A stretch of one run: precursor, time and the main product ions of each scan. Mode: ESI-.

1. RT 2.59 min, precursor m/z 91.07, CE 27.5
m/z: 90.86 Int.: 100.0
m/z: 70.93 Int.: 9.2
m/z: 89.00 Int.: 5.2
m/z: 58.88 Int.: 4.4

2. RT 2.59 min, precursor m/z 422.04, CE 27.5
m/z: 404.95 Int.: 100.0
m/z: 378.03 Int.: 33.2
m/z: 334.08 Int.: 6.1
m/z: 406.11 Int.: 2.3
m/z: 377.11 Int.: 1.1

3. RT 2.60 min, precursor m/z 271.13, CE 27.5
m/z: 131.01 Int.: 100.0
m/z: 196.14 Int.: 41.4
m/z: 227.02 Int.: 26.5
m/z: 209.10 Int.: 10.4
m/z: 197.12 Int.: 9.3
m/z: 253.11 Int.: 8.7
m/z: 113.03 Int.: 8.6
m/z: 182.99 Int.: 7.2
m/z: 169.05 Int.: 6.7
m/z: 132.04 Int.: 5.8
m/z: 242.97 Int.: 4.9
m/z: 251.96 Int.: 3.2
m/z: 214.17 Int.: 2.0
m/z: 226.02 Int.: 1.7
m/z: 228.03 Int.: 1.7
m/z: 157.01 Int.: 1.4
m/z: 87.07 Int.: 1.3
m/z: 244.03 Int.: 1.2
m/z: 165.04 Int.: 1.2

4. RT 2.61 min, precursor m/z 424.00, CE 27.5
m/z: 407.12 Int.: 100.0
m/z: 406.06 Int.: 34.4
m/z: 379.15 Int.: 17.4
m/z: 405.40 Int.: 3.9
m/z: 380.26 Int.: 3.5
m/z: 335.15 Int.: 1.7
m/z: 345.17 Int.: 1.7
m/z: 408.01 Int.: 1.6
m/z: 377.96 Int.: 1.0

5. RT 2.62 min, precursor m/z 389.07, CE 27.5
m/z: 307.09 Int.: 100.0
m/z: 263.07 Int.: 33.1
m/z: 289.06 Int.: 15.5
m/z: 308.15 Int.: 12.6
m/z: 245.12 Int.: 7.2
m/z: 248.06 Int.: 6.4
m/z: 264.19 Int.: 4.3
m/z: 233.07 Int.: 3.8
m/z: 309.12 Int.: 3.7
m/z: 195.07 Int.: 3.3
m/z: 292.10 Int.: 3.2
m/z: 230.09 Int.: 3.0
m/z: 231.07 Int.: 2.7
m/z: 290.17 Int.: 2.4
m/z: 373.92 Int.: 2.3
m/z: 274.17 Int.: 2.0
m/z: 275.09 Int.: 1.3
m/z: 265.24 Int.: 1.1
m/z: 277.11 Int.: 1.1

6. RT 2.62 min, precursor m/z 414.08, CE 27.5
m/z: 397.12 Int.: 100.0
m/z: 341.09 Int.: 51.2
m/z: 353.05 Int.: 32.2
m/z: 396.20 Int.: 22.2
m/z: 190.02 Int.: 20.2
m/z: 355.12 Int.: 15.7
m/z: 398.16 Int.: 7.3
m/z: 337.98 Int.: 6.6
m/z: 293.12 Int.: 5.1
m/z: 329.26 Int.: 5.0
m/z: 334.11 Int.: 3.7
m/z: 294.07 Int.: 3.4
m/z: 342.21 Int.: 3.3
m/z: 354.12 Int.: 3.3
m/z: 379.16 Int.: 3.0
m/z: 369.98 Int.: 2.9
m/z: 323.10 Int.: 2.9
m/z: 147.93 Int.: 2.8
m/z: 223.03 Int.: 2.4
m/z: 331.16 Int.: 2.2
m/z: 378.15 Int.: 2.1
m/z: 191.95 Int.: 2.0

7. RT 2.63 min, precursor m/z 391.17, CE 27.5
m/z: 308.13 Int.: 100.0
m/z: 307.09 Int.: 33.5
m/z: 264.06 Int.: 32.4
m/z: 309.15 Int.: 16.7
m/z: 290.14 Int.: 15.8
m/z: 263.10 Int.: 15.5
m/z: 246.16 Int.: 6.8
m/z: 310.05 Int.: 6.7
m/z: 249.16 Int.: 6.3
m/z: 289.07 Int.: 5.8
m/z: 265.15 Int.: 4.1
m/z: 231.09 Int.: 3.9
m/z: 271.18 Int.: 3.9
m/z: 292.96 Int.: 3.7
m/z: 248.09 Int.: 3.6
m/z: 234.20 Int.: 3.5
m/z: 195.04 Int.: 3.2
m/z: 291.22 Int.: 2.8
m/z: 245.08 Int.: 2.7
m/z: 232.02 Int.: 2.5
m/z: 375.03 Int.: 2.2
m/z: 196.03 Int.: 2.2

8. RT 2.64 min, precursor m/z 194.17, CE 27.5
m/z: 79.86 Int.: 100.0
m/z: 122.96 Int.: 32.1
m/z: 151.95 Int.: 12.0
m/z: 194.03 Int.: 10.2
m/z: 177.00 Int.: 9.4
m/z: 135.04 Int.: 8.6
m/z: 179.77 Int.: 6.1
m/z: 81.99 Int.: 4.8
m/z: 128.96 Int.: 4.0
m/z: 177.98 Int.: 3.8
m/z: 176.13 Int.: 3.4
m/z: 150.94 Int.: 3.2
m/z: 136.89 Int.: 3.2
m/z: 164.98 Int.: 3.0
m/z: 186.70 Int.: 3.0
m/z: 104.99 Int.: 3.0
m/z: 161.11 Int.: 2.3
m/z: 137.86 Int.: 2.1
m/z: 163.14 Int.: 1.8
m/z: 167.01 Int.: 1.7
m/z: 121.59 Int.: 1.6
m/z: 124.01 Int.: 1.6

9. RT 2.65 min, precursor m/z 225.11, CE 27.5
m/z: 83.00 Int.: 100.0
m/z: 207.11 Int.: 60.9
m/z: 143.01 Int.: 25.0
m/z: 81.00 Int.: 16.0
m/z: 125.00 Int.: 11.5
m/z: 209.00 Int.: 3.6
m/z: 84.05 Int.: 3.4
m/z: 208.09 Int.: 3.2
m/z: 125.96 Int.: 2.8
m/z: 181.05 Int.: 1.8

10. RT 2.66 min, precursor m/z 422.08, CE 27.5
m/z: 404.99 Int.: 100.0
m/z: 378.02 Int.: 36.5
m/z: 334.11 Int.: 7.1
m/z: 406.14 Int.: 4.0
m/z: 379.12 Int.: 1.2

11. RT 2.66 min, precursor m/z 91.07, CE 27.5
m/z: 90.98 Int.: 100.0
m/z: 70.89 Int.: 8.0
m/z: 59.07 Int.: 5.0
m/z: 88.83 Int.: 3.9

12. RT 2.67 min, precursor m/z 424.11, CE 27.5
m/z: 407.09 Int.: 100.0
m/z: 406.13 Int.: 36.0
m/z: 379.16 Int.: 12.1
m/z: 263.16 Int.: 6.3
m/z: 405.46 Int.: 5.3
m/z: 408.05 Int.: 4.8
m/z: 219.12 Int.: 2.3
m/z: 335.01 Int.: 2.0
m/z: 380.18 Int.: 1.9
m/z: 378.53 Int.: 1.9
m/z: 281.05 Int.: 1.8
m/z: 381.18 Int.: 1.6

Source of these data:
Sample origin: Rattus norvegicus
MS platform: Thermo Q Exactive Orbitrap
Preparation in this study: Brain hemisphere flash frozen in liquid nitrogen; reversed phase ACE Excel 2 C18-PFP column (100 x 2.1 mm, 2 um); Thermo Q Exactive Orbitrap, positive and negative modes.
Method: negative mode, reversed phase C18-PFP
Material: brain tissue
This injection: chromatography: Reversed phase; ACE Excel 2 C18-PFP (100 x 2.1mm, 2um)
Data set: Cocaine administration and withdrawal
